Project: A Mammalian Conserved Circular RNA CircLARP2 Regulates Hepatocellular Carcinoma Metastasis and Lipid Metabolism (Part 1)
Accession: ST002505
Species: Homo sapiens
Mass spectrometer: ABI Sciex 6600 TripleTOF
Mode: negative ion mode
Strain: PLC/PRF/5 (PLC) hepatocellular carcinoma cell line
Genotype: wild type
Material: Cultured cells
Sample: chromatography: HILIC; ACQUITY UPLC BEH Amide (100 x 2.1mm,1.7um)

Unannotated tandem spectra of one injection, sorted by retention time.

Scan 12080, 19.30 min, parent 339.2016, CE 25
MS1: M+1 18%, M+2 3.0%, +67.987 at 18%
m/e | INTENSITY
--- | ---
86.985 | 0.008
94.924 | 0.010
102.956 | 0.014
111.844 | 0.008
119.946 | 0.019
126.904 | 0.010
159.946 | 0.011
203.937 | 0.020
339.201 | 1.000

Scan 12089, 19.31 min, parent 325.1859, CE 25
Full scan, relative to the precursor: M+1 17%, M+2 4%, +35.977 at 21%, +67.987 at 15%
m/e | INTENSITY
--- | ---
92.927 | 0.007
102.956 | 0.011
104.953 | 0.033
112.985 | 0.007
119.947 | 0.008
121.943 | 0.019
144.904 | 0.010
189.008 | 0.021
192.769 | 0.006
221.267 | 0.005
265.148 | 0.011
325.186 | 1.000

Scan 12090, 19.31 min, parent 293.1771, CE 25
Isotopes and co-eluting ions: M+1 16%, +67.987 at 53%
m/e | INTENSITY
--- | ---
89.024 | 0.608
92.927 | 0.082
112.985 | 0.076
119.946 | 0.057
123.927 | 0.059
145.852 | 0.046
156.896 | 0.105
157.012 | 0.517
160.833 | 0.052
192.090 | 0.057
220.148 | 0.178
221.155 | 0.786
236.106 | 1.000
254.129 | 0.049
284.800 | 0.053
293.179 | 0.646

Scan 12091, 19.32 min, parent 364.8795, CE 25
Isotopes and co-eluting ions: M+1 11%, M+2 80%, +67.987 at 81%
m/e | INTENSITY
--- | ---
89.102 | 0.062
92.927 | 1.000
102.956 | 0.830
112.986 | 0.081
160.916 | 0.135
228.903 | 0.319
297.155 | 0.368

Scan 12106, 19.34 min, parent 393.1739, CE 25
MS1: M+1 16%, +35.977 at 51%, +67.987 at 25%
m/e | INTENSITY
--- | ---
102.956 | 0.096
104.953 | 0.171
119.947 | 0.085
142.934 | 0.066
188.894 | 0.106
189.009 | 0.156
215.041 | 0.112
325.186 | 1.000

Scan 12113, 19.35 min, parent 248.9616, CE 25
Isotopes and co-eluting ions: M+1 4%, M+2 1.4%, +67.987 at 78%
m/e | INTENSITY
--- | ---
112.985 | 1.000

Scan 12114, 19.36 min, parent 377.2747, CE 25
m/e | INTENSITY
--- | ---
80.073 | 0.067
104.953 | 1.000
112.985 | 0.219
157.011 | 0.073
164.915 | 0.068
172.941 | 0.120
240.929 | 0.121
333.979 | 0.090

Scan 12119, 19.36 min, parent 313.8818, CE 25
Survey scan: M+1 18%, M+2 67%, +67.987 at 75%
m/e | INTENSITY
--- | ---
92.927 | 0.083
119.946 | 1.000
177.904 | 0.068
188.161 | 0.060
201.993 | 0.061
214.888 | 0.113
284.100 | 0.060

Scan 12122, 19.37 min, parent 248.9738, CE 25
m/e | INTENSITY
--- | ---
112.985 | 1.000
248.974 | 0.629

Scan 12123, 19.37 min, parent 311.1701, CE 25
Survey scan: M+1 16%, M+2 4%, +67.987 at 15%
m/e | INTENSITY
--- | ---
92.927 | 0.027
102.956 | 0.007
146.960 | 0.026
174.956 | 0.312
214.929 | 0.014
223.039 | 0.007
242.944 | 0.016
301.946 | 0.007
311.170 | 1.000

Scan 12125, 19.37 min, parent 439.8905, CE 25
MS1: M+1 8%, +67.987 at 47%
m/e | INTENSITY
--- | ---
112.985 | 0.227
119.946 | 0.329
235.927 | 1.000
277.002 | 0.135
421.378 | 0.149

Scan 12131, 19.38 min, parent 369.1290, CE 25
m/e | INTENSITY
--- | ---
92.927 | 0.151
96.921 | 0.138
99.008 | 0.101
104.953 | 0.115
148.957 | 0.098
158.092 | 0.082
164.927 | 1.000
174.956 | 0.339
188.943 | 0.177
232.935 | 0.127
311.170 | 0.811
369.124 | 0.141

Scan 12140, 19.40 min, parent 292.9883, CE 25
m/e | INTENSITY
--- | ---
77.951 | 0.044
89.024 | 0.493
92.927 | 0.060
112.984 | 0.066
156.895 | 0.097
157.012 | 0.543
160.124 | 0.057
163.196 | 0.050
164.927 | 0.047
203.970 | 0.046
208.067 | 0.064
220.147 | 0.231
221.155 | 0.777
236.106 | 1.000

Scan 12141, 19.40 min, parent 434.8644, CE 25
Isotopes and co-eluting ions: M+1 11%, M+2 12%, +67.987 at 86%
m/e | INTENSITY
--- | ---
94.924 | 0.843
104.954 | 0.519
151.013 | 0.271
154.866 | 0.267
213.828 | 1.000
230.900 | 0.686
302.754 | 0.285

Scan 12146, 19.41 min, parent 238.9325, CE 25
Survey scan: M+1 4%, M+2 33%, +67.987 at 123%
m/e | INTENSITY
--- | ---
102.956 | 1.000
112.985 | 0.073

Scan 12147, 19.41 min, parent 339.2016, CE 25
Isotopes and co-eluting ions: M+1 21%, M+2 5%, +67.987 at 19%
m/e | INTENSITY
--- | ---
92.927 | 0.009
102.956 | 0.024
112.984 | 0.015
119.946 | 0.020
125.841 | 0.008
202.921 | 0.009
203.937 | 0.027
216.259 | 0.012
317.093 | 0.008
339.201 | 1.000

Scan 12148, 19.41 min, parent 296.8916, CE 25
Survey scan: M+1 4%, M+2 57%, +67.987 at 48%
m/e | INTENSITY
--- | ---
87.885 | 0.025
92.927 | 1.000
102.956 | 0.637
141.125 | 0.027
160.130 | 0.024
160.915 | 0.075
170.944 | 0.028

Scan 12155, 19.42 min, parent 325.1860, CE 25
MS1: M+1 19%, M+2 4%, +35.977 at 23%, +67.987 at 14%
m/e | INTENSITY
--- | ---
102.956 | 0.010
104.953 | 0.034
112.984 | 0.006
119.946 | 0.008
121.943 | 0.018
129.975 | 0.008
189.008 | 0.020
265.150 | 0.014
325.186 | 1.000

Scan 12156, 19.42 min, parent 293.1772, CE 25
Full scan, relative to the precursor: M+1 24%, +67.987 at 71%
m/e | INTENSITY
--- | ---
89.024 | 0.525
92.927 | 0.093
112.080 | 0.055
112.985 | 0.058
119.946 | 0.068
120.861 | 0.050
152.132 | 0.047
156.895 | 0.112
157.011 | 0.645
190.019 | 0.057
220.148 | 0.159
221.155 | 0.916
233.148 | 0.054
236.106 | 1.000
293.180 | 0.691

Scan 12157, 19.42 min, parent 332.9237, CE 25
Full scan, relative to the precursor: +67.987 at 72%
m/e | INTENSITY
--- | ---
94.925 | 0.036
112.985 | 1.000
180.973 | 0.077
265.149 | 0.287

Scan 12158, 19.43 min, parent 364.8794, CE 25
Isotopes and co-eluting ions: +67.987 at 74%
m/e | INTENSITY
--- | ---
83.033 | 0.058
92.927 | 1.000
102.956 | 0.789
160.915 | 0.103
170.944 | 0.154
228.903 | 0.259
232.991 | 0.075
297.153 | 0.324

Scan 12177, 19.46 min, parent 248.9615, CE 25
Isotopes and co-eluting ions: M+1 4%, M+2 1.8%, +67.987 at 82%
m/e | INTENSITY
--- | ---
112.985 | 1.000
180.972 | 0.022

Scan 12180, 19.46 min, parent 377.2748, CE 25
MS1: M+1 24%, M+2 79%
m/e | INTENSITY
--- | ---
100.964 | 0.088
104.953 | 1.000
112.985 | 0.227
172.941 | 0.120
215.850 | 0.142
309.175 | 0.117

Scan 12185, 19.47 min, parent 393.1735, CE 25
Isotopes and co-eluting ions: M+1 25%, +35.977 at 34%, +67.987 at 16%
m/e | INTENSITY
--- | ---
104.953 | 0.149
144.903 | 0.096
188.893 | 0.103
189.009 | 0.138
215.051 | 0.146
301.914 | 0.083
325.186 | 1.000

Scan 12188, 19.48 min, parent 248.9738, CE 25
m/e | INTENSITY
--- | ---
112.985 | 1.000
180.973 | 0.024
248.974 | 0.623

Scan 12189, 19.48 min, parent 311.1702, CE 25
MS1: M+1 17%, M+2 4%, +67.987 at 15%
m/e | INTENSITY
--- | ---
92.927 | 0.026
146.961 | 0.025
174.956 | 0.288
216.031 | 0.008
242.944 | 0.013
243.989 | 0.006
301.059 | 0.007
311.170 | 1.000

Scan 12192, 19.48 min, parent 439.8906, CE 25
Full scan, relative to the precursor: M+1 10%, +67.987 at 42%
m/e | INTENSITY
--- | ---
109.945 | 0.121
112.985 | 0.194
119.947 | 0.140
215.861 | 0.240
235.927 | 1.000
254.212 | 0.125
311.855 | 0.122
312.176 | 0.117
313.209 | 0.132

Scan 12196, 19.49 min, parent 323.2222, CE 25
m/e | INTENSITY
--- | ---
102.956 | 1.000
104.953 | 0.256
112.985 | 0.239
119.946 | 0.867
129.975 | 0.281
213.974 | 0.175
254.924 | 0.090
255.234 | 0.607
265.148 | 0.494
299.204 | 0.077
323.222 | 0.305

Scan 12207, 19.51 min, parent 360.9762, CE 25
m/e | INTENSITY
--- | ---
89.024 | 0.220
112.985 | 0.151
157.011 | 1.000
216.155 | 0.146
221.155 | 0.532
236.106 | 0.862
269.053 | 0.093
293.177 | 0.478
302.349 | 0.077
306.935 | 0.098

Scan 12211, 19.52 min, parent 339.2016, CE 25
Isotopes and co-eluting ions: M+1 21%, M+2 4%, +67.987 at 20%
m/e | INTENSITY
--- | ---
100.916 | 0.010
112.984 | 0.019
119.946 | 0.021
203.937 | 0.015
271.227 | 0.009
315.197 | 0.011
339.201 | 1.000

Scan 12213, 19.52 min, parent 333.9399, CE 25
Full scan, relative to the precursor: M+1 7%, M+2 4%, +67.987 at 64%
m/e | INTENSITY
--- | ---
112.984 | 0.051
129.975 | 1.000
197.964 | 0.038
214.100 | 0.026
214.122 | 0.084
289.014 | 0.027
301.905 | 0.033

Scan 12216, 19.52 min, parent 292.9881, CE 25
m/e | INTENSITY
--- | ---
89.024 | 0.476
92.927 | 0.065
156.895 | 0.074
157.011 | 0.516
170.089 | 0.061
220.147 | 0.140
221.155 | 0.759
224.996 | 0.061
236.106 | 1.000
240.276 | 0.052

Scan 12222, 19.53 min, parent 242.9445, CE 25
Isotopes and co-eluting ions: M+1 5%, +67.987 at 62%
m/e | INTENSITY
--- | ---
92.928 | 0.031
122.893 | 0.049
146.961 | 0.246
174.956 | 1.000

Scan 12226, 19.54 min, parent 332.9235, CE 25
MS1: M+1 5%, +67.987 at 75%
m/e | INTENSITY
--- | ---
92.928 | 0.049
110.048 | 0.040
112.985 | 1.000
180.973 | 0.107
215.248 | 0.060
265.150 | 0.271

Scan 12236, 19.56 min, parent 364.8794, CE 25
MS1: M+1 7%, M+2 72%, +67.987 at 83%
m/e | INTENSITY
--- | ---
92.927 | 1.000
102.956 | 0.704
112.985 | 0.083
146.966 | 0.063
160.915 | 0.123
170.944 | 0.102
228.902 | 0.297
297.154 | 0.198

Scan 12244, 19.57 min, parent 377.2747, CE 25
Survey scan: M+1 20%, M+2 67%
m/e | INTENSITY
--- | ---
102.956 | 0.147
104.953 | 1.000
112.985 | 0.229
139.071 | 0.073
157.011 | 0.143
172.941 | 0.092
174.001 | 0.077
240.930 | 0.078
246.027 | 0.065
341.110 | 0.090

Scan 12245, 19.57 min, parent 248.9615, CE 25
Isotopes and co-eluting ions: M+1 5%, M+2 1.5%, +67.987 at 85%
m/e | INTENSITY
--- | ---
112.985 | 1.000

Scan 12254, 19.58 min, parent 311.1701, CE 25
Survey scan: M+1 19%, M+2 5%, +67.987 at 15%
m/e | INTENSITY
--- | ---
92.927 | 0.028
102.956 | 0.012
146.961 | 0.024
174.956 | 0.268
242.944 | 0.008
311.170 | 1.000

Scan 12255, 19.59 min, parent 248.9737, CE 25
m/e | INTENSITY
--- | ---
112.985 | 1.000
248.974 | 0.615

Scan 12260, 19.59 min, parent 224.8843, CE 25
m/e | INTENSITY
--- | ---
89.024 | 0.819
90.770 | 0.060
95.451 | 0.058
98.048 | 0.063
103.454 | 0.053
112.985 | 0.149
113.060 | 0.085
122.893 | 0.078
123.902 | 0.295
131.012 | 0.072
132.683 | 0.058
141.912 | 0.446
144.675 | 0.053
156.895 | 0.260
156.980 | 0.065
157.011 | 1.000
157.051 | 0.122
157.087 | 0.153
158.505 | 0.061
163.887 | 0.102
164.895 | 0.165
167.032 | 0.243
178.547 | 0.060
192.889 | 0.175
194.457 | 0.056
215.122 | 0.112
